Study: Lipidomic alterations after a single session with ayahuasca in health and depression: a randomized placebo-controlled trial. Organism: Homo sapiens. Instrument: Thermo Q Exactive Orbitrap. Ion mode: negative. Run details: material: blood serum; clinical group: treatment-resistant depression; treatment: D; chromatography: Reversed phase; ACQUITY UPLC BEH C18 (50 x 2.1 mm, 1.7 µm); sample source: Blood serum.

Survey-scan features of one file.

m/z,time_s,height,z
131.071,576,1.0e5,-
173.082,577,1.5e5,-
616.272,577,1.3e5,-
186.114,577,1.0e5,-
156.005,577,8.8e4,-
359.084,577,8.5e4,-
465.280,577,2.4e5,-
471.291,577,1.7e5,-
269.013,577,1.1e5,-
492.247,577,1.1e5,-
429.213,577,8.9e4,-
255.124,578,1.4e5,-
148.970,578,1.3e5,-
209.934,578,1.2e5,-
165.041,578,1.1e5,-
171.020,578,1.0e5,-
301.981,578,9.2e4,-
183.005,579,9.8e4,-
217.086,580,1.6e5,-
216.989,580,1.5e5,-
403.197,580,1.4e5,-
844.607,580,1.1e5,-
651.247,580,9.6e4,-
245.997,580,1.2e5,-
345.192,580,1.2e5,-
282.252,580,1.0e5,-
524.982,580,7.9e4,-
597.350,581,1.2e5,-
361.012,581,1.2e5,-
252.979,581,1.1e5,-
393.171,581,9.8e4,-
313.239,581,7.5e4,-
776.616,582,1.9e5,-
354.014,582,1.4e5,-
512.330,582,1.3e5,-
264.946,582,1.2e5,-
379.252,582,9.9e4,-
216.004,582,9.8e4,-
156.005,582,7.7e4,-
313.931,582,2.7e5,-
134.865,582,1.4e5,-
532.982,582,1.4e5,-
767.286,582,1.3e5,-
122.033,582,1.3e5,-
158.989,582,1.2e5,-
336.952,582,1.1e5,-
361.224,582,1.1e5,-
375.203,582,1.0e5,-
194.928,582,1.0e5,-
145.087,582,9.0e4,-
249.150,582,8.2e4,-
474.854,582,8.2e4,-
257.052,582,7.6e4,-
298.157,583,1.4e5,-
846.623,583,1.2e5,-
526.331,583,1.1e5,-
870.623,584,1.2e5,-
137.025,584,9.3e4,-
169.929,585,2.7e5,-
495.338,585,2.3e5,-
141.012,585,2.3e5,-
227.129,585,1.5e5,-
157.051,585,1.3e5,-
224.023,585,9.3e4,-
141.012,585,1.8e5,-
269.013,585,1.4e5,-
659.550,585,9.5e4,-
276.931,586,1.7e5,-
221.999,586,1.1e5,-
243.160,586,1.1e5,-
278.001,586,9.3e4,-
137.028,587,3.9e5,-
407.282,587,1.8e5,-
369.301,587,1.3e5,-
574.966,587,1.0e5,-
873.706,587,9.6e4,-
371.208,588,1.5e5,-
603.307,588,1.4e5,-
490.873,588,1.2e5,-
378.985,588,1.1e5,-
264.946,588,8.2e4,-
353.343,588,2.8e5,-
311.902,588,1.1e5,-
229.144,588,1.1e5,-
448.997,588,1.0e5,-
733.550,589,1.6e5,-
186.114,589,1.2e5,-
291.008,589,1.1e5,-
216.920,590,1.6e5,-
356.965,590,1.2e5,-
301.011,590,1.1e5,-
287.114,590,9.3e4,-
189.979,590,8.2e4,-
287.912,590,1.4e5,-
126.905,590,1.4e5,-
299.186,590,1.1e5,-
825.309,590,1.0e5,-
465.040,590,8.1e4,-
270.252,591,1.0e5,-
294.179,591,9.8e4,-
317.197,591,8.9e4,-
187.134,592,1.4e5,-
465.574,592,8.8e4,-
614.985,592,8.5e4,-
865.580,592,7.8e4,-
393.171,592,7.5e4,-
487.401,593,1.7e5,-
461.240,593,1.2e5,-
158.989,593,1.0e5,-
568.354,593,1.3e5,-
194.989,593,1.1e5,-
669.257,593,1.1e5,-
315.927,593,1.1e5,-
659.371,593,1.0e5,-
408.870,594,1.1e5,-
269.013,594,1.0e5,-
389.182,595,1.4e5,-
619.567,595,1.3e5,-
490.251,595,9.7e4,-
394.981,596,1.6e5,-
442.980,596,1.4e5,-
279.039,596,1.3e5,-
437.276,596,1.2e5,-
178.096,596,1.1e5,-
474.854,596,1.1e5,-
159.103,596,1.1e5,-
276.932,596,1.1e5,-
257.212,596,8.2e4,-
537.381,596,1.4e5,-
313.239,596,1.1e5,-
131.071,596,9.7e4,-
271.228,597,1.6e5,-
448.997,597,1.2e5,-
389.219,597,1.0e5,-
267.233,597,1.0e5,-
419.229,597,9.7e4,-
568.358,598,1.4e5,-
225.113,598,1.4e5,-
418.326,598,1.3e5,-
711.305,598,1.1e5,-
646.556,598,8.7e4,-
677.291,598,8.7e4,-
671.296,599,3.6e5,-
268.902,599,1.6e5,-
369.301,599,1.5e5,-
637.306,599,1.4e5,-
664.381,599,1.3e5,-
346.879,599,1.2e5,-
163.040,599,1.2e5,-
285.208,599,1.1e5,-
653.584,599,2.7e5,-
156.998,599,2.0e5,-
126.905,599,1.5e5,-
713.298,599,1.4e5,-
169.017,599,1.3e5,-
209.067,599,1.1e5,-
137.028,600,4.2e5,-
168.020,600,1.8e5,-
252.979,600,1.2e5,-
459.260,600,1.2e5,-
241.181,600,1.1e5,-
429.213,600,1.1e5,-
341.196,601,1.6e5,-
203.983,601,1.3e5,-
282.252,601,9.3e4,-
140.973,601,9.1e4,-
328.959,601,1.8e5,-
686.569,601,1.5e5,-
224.023,601,1.2e5,-
749.331,601,8.7e4,-
467.286,603,2.1e5,-
279.039,603,1.3e5,-
229.045,603,1.2e5,-
471.282,604,1.5e5,-
194.989,604,1.1e5,-
347.171,604,1.1e5,-
364.889,604,1.7e5,-
354.014,604,1.4e5,-
866.591,604,1.3e5,-
431.030,605,1.6e5,-
387.330,605,1.4e5,-
213.016,605,1.2e5,-
137.027,606,4.4e5,-
211.134,606,1.8e5,-
648.325,606,1.7e5,-
469.312,606,1.3e5,-
828.283,607,3.1e5,1
733.566,607,1.9e5,-
805.261,607,1.8e5,-
661.526,607,1.7e5,-
341.196,607,1.9e5,-
415.234,607,1.9e5,-
242.176,607,1.7e5,-
646.330,607,1.7e5,-
331.177,607,1.5e5,-
549.525,608,4.9e5,1
643.356,608,3.9e5,1
825.309,608,2.5e5,1
621.583,608,2.3e5,-
465.431,608,2.3e5,-
